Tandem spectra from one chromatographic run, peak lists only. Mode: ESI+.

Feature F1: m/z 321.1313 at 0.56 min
321.1313|1000, 319.1354|870, 261.1319|102, 99.0439|37, 273.1101|31,
319.1850|26, 243.1160|26, 181.0604|25, 303.1412|24, 229.0717|23,
130.0662|23, 171.1147|23, 83.0845|22, 173.1255|22, 189.0874|21,
281.0340|21, 274.1504|21, 150.0559|20

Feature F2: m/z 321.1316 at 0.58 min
321.1312|1000, 319.1360|849, 261.1350|34, 201.1194|23, 277.0974|19,
303.1483|19

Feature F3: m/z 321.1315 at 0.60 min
319.1371|1000, 321.1322|919, 262.1364|26, 261.1269|26

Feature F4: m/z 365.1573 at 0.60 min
365.1572|1000, 363.1612|369, 362.6949|43, 348.1290|32, 207.0478|30,
256.1302|29, 132.0134|28, 207.7733|27, 86.0951|27, 303.2701|26,
306.1716|25, 163.0258|24, 182.0896|24, 114.0615|24, 178.0962|23,
139.0654|22, 173.1314|22, 215.0909|21

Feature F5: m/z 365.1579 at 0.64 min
365.1574|1000, 363.1608|274, 305.1526|44, 362.6963|34, 133.0889|33,
321.1218|31, 306.1641|30, 168.1048|30, 309.9738|22, 347.1779|22,
162.0534|20, 283.0524|20, 262.1224|19, 333.1643|19, 251.0965|19,
242.0921|18, 280.0254|18, 167.0918|17

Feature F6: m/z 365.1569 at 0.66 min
365.1591|1000, 363.1630|663, 133.0836|107, 305.1618|67, 89.0586|61,
357.2398|41, 203.0966|40, 340.1699|40, 267.8766|38, 363.2578|37,
117.0869|36, 362.6994|35, 168.0809|34, 272.0016|32, 339.2250|32,
363.3222|30, 143.0019|29, 172.1409|29

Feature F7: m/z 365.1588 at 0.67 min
365.1570|1000, 363.1611|562, 305.1584|54, 347.1776|35, 339.2281|29,
273.0006|24, 204.0631|24, 337.2131|24, 140.1024|23, 132.1022|23,
203.0867|23, 289.9963|23, 253.1402|22, 275.1040|22, 345.1622|22,
186.9669|21, 323.8201|21, 207.0470|21

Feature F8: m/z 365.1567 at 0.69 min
365.1563|1000, 363.1619|636, 89.0558|58, 305.1581|55, 341.2611|38,
310.1866|35, 259.0625|30, 285.2654|29, 107.0490|26, 318.1335|26,
239.1371|25, 359.2570|25, 75.0363|24, 122.0782|24, 166.1262|23,
144.9328|22, 204.1332|22, 234.1158|22

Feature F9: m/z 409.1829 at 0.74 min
409.1823|1000, 407.1830|280, 349.1853|42, 253.0837|33, 339.2145|33,
97.0282|29, 163.0276|22, 384.0528|22, 406.7344|22, 407.1208|21,
308.2003|19, 328.0966|19, 86.0949|18, 203.0775|18, 320.1314|18,
74.9515|17, 136.0764|16, 161.0185|16

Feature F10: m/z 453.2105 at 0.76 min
453.2094|1000, 451.2111|180, 393.2009|32, 450.2422|29, 421.2071|24,
235.0475|22, 164.0909|22, 89.0592|20, 153.0732|19, 255.1278|18,
358.1417|18, 290.9337|17, 150.0547|17, 237.0445|15, 288.0962|15,
233.0648|15, 321.0940|15, 233.0952|15

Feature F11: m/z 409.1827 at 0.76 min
409.1853|1000, 407.1878|394, 339.2201|72, 89.0623|51, 349.1885|40,
365.1522|39, 407.1443|36, 407.3145|36, 146.0316|30, 399.6992|30,
303.0674|27, 144.0104|26, 337.1696|25, 147.0374|24, 139.0527|23,
109.9840|21, 135.0654|21, 163.1265|21

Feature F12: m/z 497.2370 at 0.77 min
497.2366|1000, 495.2385|136, 437.2356|61, 495.1478|37, 375.2018|27,
133.0887|27, 493.3131|24, 326.1582|22, 243.1208|21, 494.2689|21,
177.1157|20, 89.0639|19, 208.0180|17, 494.7836|17, 173.0550|17,
231.0539|17, 477.2155|17, 268.9700|16

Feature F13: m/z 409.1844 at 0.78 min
409.1842|1000, 407.1895|444, 349.1804|65, 350.2478|39, 198.0156|36,
365.1891|33, 340.0064|30, 361.1516|30, 363.1616|29, 406.7184|29,
291.0915|28, 251.0851|26, 406.6641|26, 142.0876|26, 321.1221|25,
133.0923|25, 98.9754|24, 277.0162|24

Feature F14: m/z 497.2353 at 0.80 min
497.2371|1000, 495.2403|285, 89.0635|35, 494.7702|33, 277.1039|24,
188.0674|23, 495.1619|23, 163.0057|23, 177.1100|23, 235.0529|22,
180.1040|22, 377.2374|22, 458.2299|22, 470.2366|22, 235.0920|21,
123.9379|19, 131.0945|19, 448.9339|19

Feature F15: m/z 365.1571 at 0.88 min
363.1619|1000, 365.1577|978, 305.1593|63, 89.0599|25

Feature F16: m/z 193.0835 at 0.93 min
146.0596|1000, 150.0919|833, 151.0349|722, 118.9416|666, 128.0545|666,
182.9586|630, 110.9717|611, 149.0826|555, 132.0430|537, 128.9818|518,
146.9727|518, 111.9832|482, 168.9386|407, 175.0988|352, 134.9562|278

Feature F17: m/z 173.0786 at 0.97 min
173.0770|1000, 84.9598|193, 156.1394|127, 87.0970|122, 155.0716|114,
132.0676|108, 149.9345|101, 116.0453|95, 99.0780|93, 113.0969|90,
148.9770|82, 158.0590|79, 129.0710|74, 131.0825|74, 150.0124|74,
128.1040|69, 115.0519|63, 143.9964|61

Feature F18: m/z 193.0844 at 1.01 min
193.0858|1000, 150.0896|675, 107.0487|467, 146.0582|417, 133.0903|392,
164.9856|383, 135.0419|375, 169.9878|375, 128.9843|358, 146.9941|325,
134.0128|317, 161.0605|308, 132.9556|300, 181.0235|300, 181.9495|275,
141.0736|258, 138.0691|250, 128.0504|233

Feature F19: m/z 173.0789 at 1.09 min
173.0802|1000, 150.0121|245, 114.0943|129, 128.1107|129, 129.0980|129,
149.0189|124, 143.9954|113, 148.9755|111, 104.0054|89, 121.1024|84,
132.1006|84, 153.0700|84, 160.0550|82, 155.0913|79, 162.0515|76,
112.1116|74, 135.9687|68, 110.0617|63

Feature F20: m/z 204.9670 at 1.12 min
159.0467|1000, 168.9318|608, 133.0172|582, 116.0044|570, 134.9771|481,
148.0565|443, 191.0491|430, 133.0640|405, 170.1184|380, 181.9525|367,
131.9761|354, 149.0818|354, 163.9374|354, 74.9510|139

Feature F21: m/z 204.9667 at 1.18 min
159.0475|1000, 139.0528|642, 84.9590|543, 183.0770|543, 177.0045|469,
118.0665|457, 135.9428|457, 193.0411|444, 148.0553|420, 103.0549|407,
146.9606|395, 144.0318|346, 141.1673|309, 164.0726|309, 204.9674|272,
145.9304|198

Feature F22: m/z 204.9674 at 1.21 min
181.0346|1000, 139.0513|562, 131.0475|554, 183.0798|492, 161.0636|354,
145.0555|346, 146.0202|346, 161.0808|331, 189.0750|331, 166.0735|308,
148.0547|285, 204.9650|246, 159.0416|238, 168.9962|200, 119.0001|154,
181.9472|92

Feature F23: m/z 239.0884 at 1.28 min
239.0910|1000, 216.0338|389, 139.0500|186, 210.9308|179, 211.1421|150,
221.1380|140, 215.0381|116, 174.0870|113, 177.0209|113, 133.0838|110,
99.0774|100, 237.1615|93, 166.8730|90, 95.0834|86, 177.0883|86,
220.9558|86, 203.9299|80, 171.9207|66

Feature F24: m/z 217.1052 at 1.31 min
217.1051|1000, 193.0148|212, 207.0660|199, 142.0416|190, 174.1852|186,
90.9463|177, 144.0785|177, 79.0497|164, 155.0652|142, 184.9332|142,
111.0436|137, 130.0560|133, 119.0345|119, 173.0786|106, 210.9939|102,
128.9913|49

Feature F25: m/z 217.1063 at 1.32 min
217.1036|1000, 194.1324|109, 155.0704|97, 129.0565|95, 133.9319|93,
141.0472|88, 168.0538|86, 177.0345|83, 97.0647|81, 88.9554|71,
114.9693|69, 175.9747|67, 199.2414|64, 173.0826|62, 188.9720|62,
151.1224|52, 192.9876|52, 199.8126|52

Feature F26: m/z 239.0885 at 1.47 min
239.0890|1000, 216.0319|106, 214.9192|88, 203.1426|70, 89.0431|53,
193.0176|53, 122.0259|50, 175.1173|46, 181.0472|43, 220.1281|41,
97.0988|40, 188.9748|40, 234.0414|40, 144.0816|39, 85.0637|37,
215.9255|37, 95.0860|36, 204.9430|34

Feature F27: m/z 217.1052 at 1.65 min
217.1031|1000, 173.0804|225, 215.0202|159, 150.0291|156, 198.0187|138,
158.0499|131, 161.0477|125, 175.9763|125, 208.9710|125, 165.0100|114,
87.0432|111, 176.9817|111, 89.0680|107, 146.9617|100, 107.9493|83,
105.0700|73

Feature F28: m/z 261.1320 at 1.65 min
261.1292|1000, 220.0235|213, 217.0817|193, 140.1079|159, 215.1014|159,
185.9332|150, 188.0679|145, 206.0122|135, 243.1192|126, 81.0331|121,
130.1012|106, 198.9191|106, 236.9453|106, 197.0468|77, 188.1337|53

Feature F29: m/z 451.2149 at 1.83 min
451.2142|1000, 218.1022|83, 201.0547|61, 242.0770|53, 247.0467|53,
350.1510|53, 149.0612|51, 238.0949|51, 278.0557|51, 304.8822|51,
407.1852|51, 426.1728|51, 434.2325|50, 115.0350|47, 262.9930|47,
301.0795|47, 435.2169|47, 393.2158|45

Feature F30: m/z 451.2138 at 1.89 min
451.2143|1000, 432.2104|55, 399.0951|53, 403.9993|45, 391.2013|37,
393.2063|37, 396.1578|37, 427.0552|37, 362.9506|36, 115.0762|35,
433.0410|35, 373.8433|32, 145.0636|31, 232.0564|31, 297.0289|30,
186.9541|28, 249.0591|28, 393.7968|26

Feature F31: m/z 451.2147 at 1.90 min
451.2169|1000, 393.2095|141, 346.1705|53, 183.1014|44, 353.4305|44,
320.0350|43, 237.0093|40, 415.3723|40, 216.0663|35, 409.3586|33,
214.0895|32, 319.1405|31, 259.1693|30, 259.0291|29, 124.0825|28,
146.0615|28, 249.9829|28, 367.1111|28

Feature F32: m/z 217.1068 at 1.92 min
110.9154|1000, 152.1062|653, 113.9624|551, 193.9598|510, 212.9537|510,
129.0517|469, 194.9431|429, 179.0190|388

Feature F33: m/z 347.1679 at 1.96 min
347.1711|1000, 187.1440|157, 281.0871|101, 300.0818|87, 259.9884|83,
324.2212|72, 188.0766|68, 162.1017|66, 152.0646|64, 181.0288|62,
234.1510|58, 304.0331|58, 313.0705|58, 328.1331|56, 254.0647|54,
330.0944|54, 345.1013|54, 256.8513|52

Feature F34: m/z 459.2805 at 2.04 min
89.0590|1000, 133.0855|533, 177.1155|305, 415.2600|273, 138.0350|168,
129.1018|162, 457.2166|159, 354.8567|146, 459.2819|146, 118.9531|133,
239.1375|130, 264.9189|130, 222.1402|127, 371.2203|127, 377.1713|124,
339.2434|121, 168.0814|114, 421.2118|114

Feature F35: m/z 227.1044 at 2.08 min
227.1056|1000, 121.1002|99, 205.1024|99, 181.9472|95, 181.0395|84,
184.0800|79, 207.0525|70, 225.0582|70, 163.0306|65, 184.9697|65,
199.1170|64, 145.0220|62, 118.9429|61, 128.9544|59, 142.9700|59,
131.9768|57, 192.9815|51, 122.0407|50

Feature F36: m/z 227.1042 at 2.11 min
227.1047|1000, 161.0647|251, 183.0799|207, 163.1161|186, 100.9892|142,
135.0883|132, 191.1177|127, 145.1022|111, 184.9687|111, 225.0695|106,
166.1012|103, 204.9774|98, 179.9549|90, 121.1029|88, 117.9795|85,
123.9438|85, 147.0788|85, 200.9817|85

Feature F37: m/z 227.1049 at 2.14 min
227.1046|1000, 207.0539|186, 163.1138|163, 121.1037|103, 139.0503|101,
205.0470|70, 148.0556|68, 163.0307|60, 135.1247|57, 191.1154|57,
119.9522|52, 206.0465|51, 152.1167|50, 181.1175|47, 182.0626|47,
157.9749|43, 163.9499|43, 202.9676|43

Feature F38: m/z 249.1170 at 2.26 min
249.1182|1000, 163.0268|120, 227.1042|81, 207.0564|80, 225.0662|54,
161.0665|39, 233.0679|37, 205.0896|32, 189.0408|24, 149.1023|19,
174.0719|19, 201.0815|19, 109.0515|16, 119.9578|15, 175.0301|14,
141.0023|14, 203.1568|14, 151.0267|13

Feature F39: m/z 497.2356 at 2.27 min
495.2399|1000, 497.2361|660, 437.2373|155, 438.2403|29

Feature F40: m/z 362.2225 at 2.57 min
89.0600|1000, 133.0857|952, 102.0670|254, 80.0538|220, 124.0811|167,
177.1124|144, 90.0633|132, 155.0998|100, 360.1514|88, 111.0732|75,
164.1039|57, 178.1184|56, 178.9963|53, 121.0664|52, 221.1321|49,
221.0899|46, 277.1023|46, 107.0690|44

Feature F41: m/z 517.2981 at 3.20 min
517.2984|1000, 133.0855|134, 515.2690|100, 89.0608|98, 515.3497|98,
105.0696|83, 500.2964|79, 514.3378|78, 143.1080|70, 185.1368|70,
121.1020|69, 503.2950|68, 276.1549|66, 279.1585|66, 155.0938|65,
275.1344|63, 186.1267|61, 438.3132|60

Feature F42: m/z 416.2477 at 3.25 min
230.1207|1000, 288.1271|303, 184.1159|251, 414.2535|155, 158.1007|144,
416.2472|133, 414.3387|109, 224.1117|107, 138.1286|96, 133.1022|83,
414.2860|79, 202.0822|72, 232.1087|66, 109.0631|57, 242.1212|57,
175.1473|55, 216.1061|55, 396.3263|53

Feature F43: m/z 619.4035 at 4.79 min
619.4026|1000, 617.3888|485, 227.2000|32, 257.2262|30, 133.0863|21,
89.0591|17, 317.2547|17, 617.3022|12, 177.1112|11, 325.2709|11,
228.2001|10, 107.0846|10, 199.1696|10, 616.8345|10

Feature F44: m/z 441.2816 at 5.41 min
441.2824|1000, 135.1140|18, 187.0556|15, 383.2720|14, 121.1041|13,
426.3383|13, 133.1038|12, 227.2008|11, 137.1314|10, 165.0907|10,
233.1914|10, 261.2539|9, 427.3414|9, 199.1492|8, 160.1192|8,
201.1656|8, 95.0869|7, 257.2379|7

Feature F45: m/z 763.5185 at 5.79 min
763.5182|1000, 761.5036|819, 309.2803|125, 283.2621|37, 284.2643|22

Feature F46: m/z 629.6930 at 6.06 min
629.6929|1000, 627.6798|25, 457.4715|14, 200.2572|13, 199.2549|11,
485.5170|10, 171.2084|8, 614.7376|7, 89.0983|6, 486.5197|6,
177.1862|5, 626.7429|5, 172.2149|5, 609.7232|5

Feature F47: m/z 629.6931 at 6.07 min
629.6938|1000, 627.6780|22, 171.2126|10, 133.1435|9, 172.2155|8,
485.5215|8, 457.4748|7, 626.7552|6, 199.2553|6

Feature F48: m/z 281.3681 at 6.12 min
95.1253|1000, 133.1584|860, 81.1050|690, 109.1456|660, 119.1352|439,
135.1752|422, 91.0952|333, 107.1351|330, 93.1079|323, 110.1501|272,
161.1987|228, 137.1558|224, 175.2221|218, 111.1282|208, 129.1509|208,
121.1563|197, 149.1965|194, 165.1977|180

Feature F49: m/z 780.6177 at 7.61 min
227.2004|1000, 780.6209|651, 228.2049|172, 283.2619|164, 171.1375|152,
143.1058|120, 311.2937|107, 255.2306|88, 199.1692|82, 367.3590|49,
348.3298|32, 312.2993|29, 284.2669|25, 777.5282|25, 229.2098|23,
368.3574|23, 200.1689|22, 175.1321|20

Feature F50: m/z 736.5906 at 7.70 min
227.2009|1000, 736.5932|891, 283.2633|184, 171.1378|156, 228.2040|130,
367.3569|100, 255.2317|94, 199.1684|61, 143.1063|32, 311.2946|27,
271.2259|23, 368.3604|22, 256.2355|21, 172.1399|20

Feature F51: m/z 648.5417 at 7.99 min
227.2001|1000, 648.5421|342, 228.2045|155, 283.2654|108, 171.1386|87,
255.2333|79, 199.1695|73, 311.2919|50, 367.3599|46, 89.0577|33,
81.0702|30, 200.1747|29, 508.5081|24, 133.0882|23, 117.0730|22,
360.1391|22, 284.2669|21, 312.2924|21

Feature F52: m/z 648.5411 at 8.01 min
227.2008|1000, 648.5444|219, 228.2048|140, 255.2358|109, 283.2612|75,
171.1389|50, 284.2703|42, 83.0851|34, 264.2605|34, 311.2875|32,
85.0981|30, 199.1674|29, 177.1620|27, 256.2314|26, 95.0849|26,
261.2214|25, 227.1551|24, 352.2420|22

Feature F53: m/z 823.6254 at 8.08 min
255.2319|1000, 227.2007|910, 256.2357|158, 228.2038|133, 199.1698|86,
283.2618|79, 171.1365|29, 311.2969|27, 284.2677|27

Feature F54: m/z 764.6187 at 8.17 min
764.6259|1000, 255.2321|824, 227.2004|797, 311.2949|527, 171.1384|474,
256.2354|108, 228.2044|98, 312.2970|96, 199.1690|78, 283.2644|78,
172.1403|72, 229.2145|26

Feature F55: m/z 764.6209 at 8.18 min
764.6224|1000, 227.2002|778, 255.2314|747, 171.1368|221, 311.2949|219,
256.2345|118, 228.2034|113, 199.1684|70, 283.2615|63, 312.2961|54,
133.0858|27, 172.1422|19, 284.2700|18, 229.2086|16

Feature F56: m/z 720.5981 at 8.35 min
255.2323|1000, 227.2005|830, 720.5991|609, 256.2356|213, 171.1376|174,
311.2907|161, 309.2769|110, 199.1703|107, 283.2670|103, 228.2033|92,
395.3924|70, 312.2981|47, 117.0941|41, 259.2444|23, 717.5032|22,
718.6069|21, 133.1030|20, 228.2372|20

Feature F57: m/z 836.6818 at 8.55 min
836.6821|1000, 227.2009|749, 283.2637|604, 255.2321|300, 309.2793|264,
284.2676|154, 834.6647|147, 228.2047|140, 311.2943|122, 312.2973|71,
310.2827|62, 256.2348|51, 199.1681|33, 285.2700|25

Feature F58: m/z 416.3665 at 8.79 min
416.3644|1000, 151.0758|997, 150.0664|170, 191.1063|161, 152.0804|131,
177.0927|81, 123.0778|72, 122.0742|65, 135.0783|63, 164.0844|54,
163.1122|52, 205.1202|48, 161.0629|42, 121.0628|41, 176.0817|34,
105.0717|29, 414.3860|27, 149.0925|27

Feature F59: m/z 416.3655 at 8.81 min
151.0753|1000, 416.3654|929, 150.0681|265, 191.1080|189, 152.0816|151,
123.0816|134, 122.0724|75, 135.0777|60, 177.0889|54, 205.1234|43,
107.0488|35, 176.0810|32, 163.0761|29, 164.0846|23, 110.0723|22,
414.3859|22, 93.0705|21, 192.1101|21

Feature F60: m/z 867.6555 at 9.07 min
867.6533|1000, 864.7194|281, 255.2312|151, 865.7216|150, 283.2619|138,
227.2002|120, 311.2929|95, 309.2805|75, 591.2607|54, 256.2353|41,
865.5201|38, 592.2589|38, 589.2477|34, 310.2849|28, 487.2475|27,
473.2357|22, 639.4518|22, 284.2673|21

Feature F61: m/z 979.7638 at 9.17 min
283.2626|1000, 284.2660|189, 255.2303|103, 311.2923|87, 312.2979|33,
415.3441|25, 256.2329|25, 327.2919|24, 285.2697|24

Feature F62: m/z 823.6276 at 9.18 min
823.6245|1000, 820.6894|270, 821.6865|153, 255.2288|125, 311.2958|117,
283.2664|90, 309.2729|59, 227.2000|45, 310.2805|41, 214.0748|23,
228.2186|21, 541.3792|21, 693.0232|20, 449.2023|20, 75.0702|17,
323.2655|17, 285.2765|17, 312.2971|17

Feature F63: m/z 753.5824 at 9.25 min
753.5839|1000, 283.2636|25, 255.2355|15, 311.2905|13, 751.6871|8,
497.3480|7, 297.2525|6, 340.3204|6, 496.4954|6, 131.0904|6,
751.3571|6, 226.2517|6, 97.1010|5, 330.2886|5, 407.3279|5,
663.2258|5, 709.3745|5, 751.4597|5

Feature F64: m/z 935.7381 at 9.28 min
283.2632|1000, 284.2656|194, 255.2322|116, 311.2936|90

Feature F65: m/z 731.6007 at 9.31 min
311.2933|1000, 227.2014|949, 283.2631|669, 255.2308|484, 312.3013|214,
228.2041|168, 284.2682|91, 256.2338|86, 339.3298|61, 311.2594|49,
686.4351|37, 165.1622|34, 725.4301|34, 464.3459|28, 189.1219|27,
648.5135|26, 687.4454|26, 499.4837|23

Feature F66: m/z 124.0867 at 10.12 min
124.0869|1000, 113.3236|33

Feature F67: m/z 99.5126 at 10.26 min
97.0095|1000, 87.0049|155, 98.0078|153, 96.0105|110, 89.0045|94,
76.9316|56, 88.0078|52

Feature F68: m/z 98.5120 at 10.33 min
87.0042|1000, 96.0097|929, 97.0097|646, 95.0148|277, 79.0175|203,
88.0044|137, 88.0271|128, 77.9968|104, 86.0073|104, 90.9446|54,
87.0829|50

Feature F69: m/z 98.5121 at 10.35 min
96.0102|1000, 87.0038|318, 97.0098|291, 95.0117|203, 86.0069|196,
90.9480|181, 88.0208|88, 95.0293|73, 88.9556|66

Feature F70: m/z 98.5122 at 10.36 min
96.0095|1000, 87.0050|375, 97.0098|254, 90.9457|234, 86.0044|193,
88.0262|122

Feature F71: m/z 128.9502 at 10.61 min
128.9523|1000, 114.9708|741, 115.9726|201, 117.9327|123, 121.9501|104,
125.9593|58, 124.9648|52

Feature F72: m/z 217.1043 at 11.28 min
217.1042|1000, 167.9681|109, 133.9177|101, 202.0901|95, 114.9838|92,
87.0468|89, 120.9649|87, 158.9580|75, 194.0060|70

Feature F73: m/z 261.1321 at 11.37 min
261.1310|1000, 81.0716|129, 236.8897|117, 183.0794|114, 223.1782|114,
202.1113|102, 129.0668|98, 150.9684|98, 214.8858|89, 126.0922|77,
259.1142|71, 218.1373|55

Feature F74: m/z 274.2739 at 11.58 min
274.2776|1000, 106.0853|149, 185.8785|125, 256.2664|109, 229.9196|102,
231.0698|96, 111.1184|86, 173.1207|86, 255.2436|43

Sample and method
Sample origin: Homo sapiens
Mass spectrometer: maXis
Extract: 90% ethanol-water
Material: feces (swab extract)
Study: AMG Veg 500 09222016
